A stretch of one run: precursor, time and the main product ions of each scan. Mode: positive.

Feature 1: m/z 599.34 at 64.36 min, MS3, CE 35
<m_z>581.380 563.400 441.414 435.342 423.426 421.128 419.310 405.419 403.605 383.302 381.188 379.334 365.163 353.167 351.246 323.449 311.226 281.172 255.263 247.175 245.201 233.217 229.289 217.107 215.237 203.160 189.131 187.165</m_z>
<height>1.000 0.049 0.405 0.027 0.630 0.031 0.031 0.231 0.026 0.047 0.022 0.075 0.077 0.025 0.092 0.029 0.021 0.069 0.030 0.021 0.035 0.040 0.024 0.058 0.033 0.045 0.033 0.038</height>

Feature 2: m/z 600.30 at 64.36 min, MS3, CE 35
<m_z>582.515 581.398 564.330 563.513 442.303 441.374 424.452 423.328 421.317 419.333 406.413 405.317 383.379 379.418 365.261 351.099 281.371 255.180 247.328 245.145 243.100 229.383 227.110 217.291 215.283 203.206 201.078 191.323</m_z>
<height>1.000 1.000 0.047 0.082 0.328 0.452 0.502 0.956 0.040 0.082 0.190 0.301 0.038 0.047 0.111 0.101 0.050 0.043 0.095 0.038 0.046 0.049 0.050 0.047 0.045 0.041 0.051 0.040</height>

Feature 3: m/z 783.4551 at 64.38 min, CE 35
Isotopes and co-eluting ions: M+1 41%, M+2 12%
<m_z>764.761 653.110 650.724 633.024 474.868 457.440 347.341</m_z>
<height>0.156 1.000 0.348 0.144 0.253 0.133 0.139</height>

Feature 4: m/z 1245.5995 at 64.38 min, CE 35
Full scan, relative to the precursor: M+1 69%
<m_z>1227.753 852.388 833.508 452.761 443.435</m_z>
<height>1.000 0.349 0.421 0.490 0.781</height>

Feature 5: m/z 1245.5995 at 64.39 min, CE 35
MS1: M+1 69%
<m_z>1191.152 861.900 669.564 578.357</m_z>
<height>0.349 0.553 0.232 1.000</height>

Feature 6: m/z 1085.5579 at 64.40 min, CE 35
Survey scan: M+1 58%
<m_z>691.511 470.384</m_z>
<height>1.000 0.272</height>

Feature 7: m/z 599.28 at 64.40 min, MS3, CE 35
<m_z>581.377 441.357 423.416 421.204 419.229 405.423 403.175 383.382 379.158 365.356 351.158 325.494 255.324 247.215 229.295 227.287 215.080 203.252 189.040</m_z>
<height>1.000 0.339 0.425 0.042 0.046 0.107 0.029 0.031 0.051 0.043 0.031 0.026 0.047 0.060 0.111 0.038 0.033 0.026 0.022</height>

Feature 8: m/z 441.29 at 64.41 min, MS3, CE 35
<m_z>423.315 411.374 405.463 383.428 365.349 329.515 287.229 283.245 261.144 257.227 247.256 245.087 241.068 235.148 233.135 219.100 217.131 203.225 195.034 189.029 186.919</m_z>
<height>1.000 0.088 0.037 0.022 0.077 0.031 0.034 0.020 0.038 0.035 0.026 0.055 0.037 0.025 0.037 0.022 0.045 0.035 0.044 0.025 0.021</height>

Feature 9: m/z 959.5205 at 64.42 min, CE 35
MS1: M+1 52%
<m_z>943.416 905.633 797.383 743.325 617.259 599.288 581.439 527.818 458.953 441.445 433.356 423.175 405.487 393.365 369.242 350.653 344.829</m_z>
<height>0.120 0.232 0.146 0.022 0.640 1.000 0.201 0.043 0.095 0.400 0.043 0.248 0.116 0.055 0.073 0.033 0.062</height>

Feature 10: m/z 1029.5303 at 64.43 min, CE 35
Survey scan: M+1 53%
<m_z>912.085 574.275</m_z>
<height>1.000 0.184</height>

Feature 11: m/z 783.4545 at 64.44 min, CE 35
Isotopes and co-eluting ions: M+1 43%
<m_z>766.317 765.142 764.393 747.507 695.885 562.434 457.453 403.303 398.432</m_z>
<height>0.075 1.000 0.261 0.257 0.405 0.498 0.543 0.581 0.228</height>

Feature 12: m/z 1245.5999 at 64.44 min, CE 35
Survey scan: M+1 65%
<m_z>1161.149 1068.017 1039.158 1015.822 851.413 661.653</m_z>
<height>0.429 0.465 0.183 1.000 0.535 0.564</height>

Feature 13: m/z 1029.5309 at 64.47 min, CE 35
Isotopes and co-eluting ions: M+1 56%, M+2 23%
<m_z>966.251 898.589</m_z>
<height>0.493 1.000</height>

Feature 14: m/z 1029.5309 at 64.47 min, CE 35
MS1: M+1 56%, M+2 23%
<m_z>1011.842 829.761 672.418 489.382</m_z>
<height>0.302 0.788 1.000 0.126</height>

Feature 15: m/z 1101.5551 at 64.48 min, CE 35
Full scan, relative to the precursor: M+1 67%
<m_z>982.725 955.779 945.623 869.826 769.079</m_z>
<height>0.364 0.809 1.000 0.651 0.744</height>

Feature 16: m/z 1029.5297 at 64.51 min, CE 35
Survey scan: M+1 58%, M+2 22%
<m_z>990.821 974.745 903.542 441.572</m_z>
<height>0.772 1.000 0.733 0.309</height>

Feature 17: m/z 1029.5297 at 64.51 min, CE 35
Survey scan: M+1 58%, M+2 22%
<m_z>883.745 805.827 699.549 534.203 437.134 292.091</m_z>
<height>0.748 1.000 0.588 0.644 0.776 0.697</height>

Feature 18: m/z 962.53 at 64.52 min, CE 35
<m_z>929.825 800.057 602.506 601.325 600.441 581.203 519.367 442.333 424.175 362.410 305.087</m_z>
<height>0.271 1.000 0.740 0.835 0.393 0.486 0.901 0.935 0.770 0.355 0.687</height>

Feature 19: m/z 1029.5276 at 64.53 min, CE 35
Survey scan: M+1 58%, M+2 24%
<m_z>711.406</m_z>
<height>1.000</height>

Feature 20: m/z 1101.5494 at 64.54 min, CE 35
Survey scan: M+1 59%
<m_z>1084.203 981.666 779.259</m_z>
<height>1.000 0.107 0.050</height>

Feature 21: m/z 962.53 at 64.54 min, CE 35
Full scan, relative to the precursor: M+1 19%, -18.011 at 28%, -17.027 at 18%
<m_z>941.262 934.665 919.425 900.639 870.913 828.348 735.890 637.067 620.393 601.958 600.132 582.461 501.324 444.505 443.507 442.004 424.137 361.054 311.003 295.172</m_z>
<height>1.000 0.293 0.100 0.108 0.335 0.125 0.344 0.240 0.140 0.247 0.108 0.125 0.231 0.493 0.145 0.833 0.125 0.116 0.113 0.212</height>

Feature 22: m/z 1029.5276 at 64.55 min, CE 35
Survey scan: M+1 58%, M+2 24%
<m_z>1014.766 1013.595 995.652 892.361 803.676 687.371 664.654</m_z>
<height>0.174 0.236 0.272 1.000 0.376 0.255 0.178</height>

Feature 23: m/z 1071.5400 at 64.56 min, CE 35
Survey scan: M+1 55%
<m_z>1035.141 847.860 746.242 538.437</m_z>
<height>1.000 0.395 0.206 0.165</height>

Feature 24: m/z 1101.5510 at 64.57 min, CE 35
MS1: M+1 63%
<m_z>1087.592 1083.618 663.954</m_z>
<height>0.220 0.465 1.000</height>

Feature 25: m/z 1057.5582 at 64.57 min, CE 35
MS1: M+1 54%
<m_z>1021.492 985.886 841.452 749.858 697.540 531.106 360.335</m_z>
<height>0.318 0.222 0.220 0.804 1.000 0.809 0.483</height>

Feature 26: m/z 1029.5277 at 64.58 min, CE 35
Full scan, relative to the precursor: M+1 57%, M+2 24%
<m_z>1001.783 943.748 759.136 624.833 614.570 306.371</m_z>
<height>0.679 0.188 1.000 0.906 0.707 0.377</height>

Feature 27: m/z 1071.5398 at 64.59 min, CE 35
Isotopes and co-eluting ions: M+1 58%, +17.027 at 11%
<m_z>1035.594 873.332 801.315</m_z>
<height>1.000 0.495 0.179</height>

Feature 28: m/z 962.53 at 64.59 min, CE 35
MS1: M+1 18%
<m_z>947.297 944.042 929.123 888.950 800.296 798.797 772.411 746.820 671.409 636.139 620.032 617.744 602.460 600.233 584.141 485.090 459.499 444.082 441.451</m_z>
<height>0.167 0.202 0.533 1.000 0.183 0.628 0.188 0.336 0.509 0.201 1.000 0.147 0.749 0.410 0.317 0.175 0.442 0.311 0.406</height>

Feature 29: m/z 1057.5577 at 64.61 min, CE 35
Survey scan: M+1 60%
<m_z>1021.274 746.459 718.489</m_z>
<height>1.000 0.172 0.207</height>

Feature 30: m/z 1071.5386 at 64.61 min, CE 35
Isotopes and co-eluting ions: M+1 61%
<m_z>1028.001 999.968 985.699 873.272 851.712 830.459 569.143 519.765 513.442</m_z>
<height>0.225 0.645 0.735 0.261 1.000 0.659 0.586 0.151 0.944</height>

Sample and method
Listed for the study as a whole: food metagenome, blank sample
Mass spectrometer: LTQ-FT (Thermo Fisher Scientific)
Run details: organism: food metagenome; food: Tofu
Title: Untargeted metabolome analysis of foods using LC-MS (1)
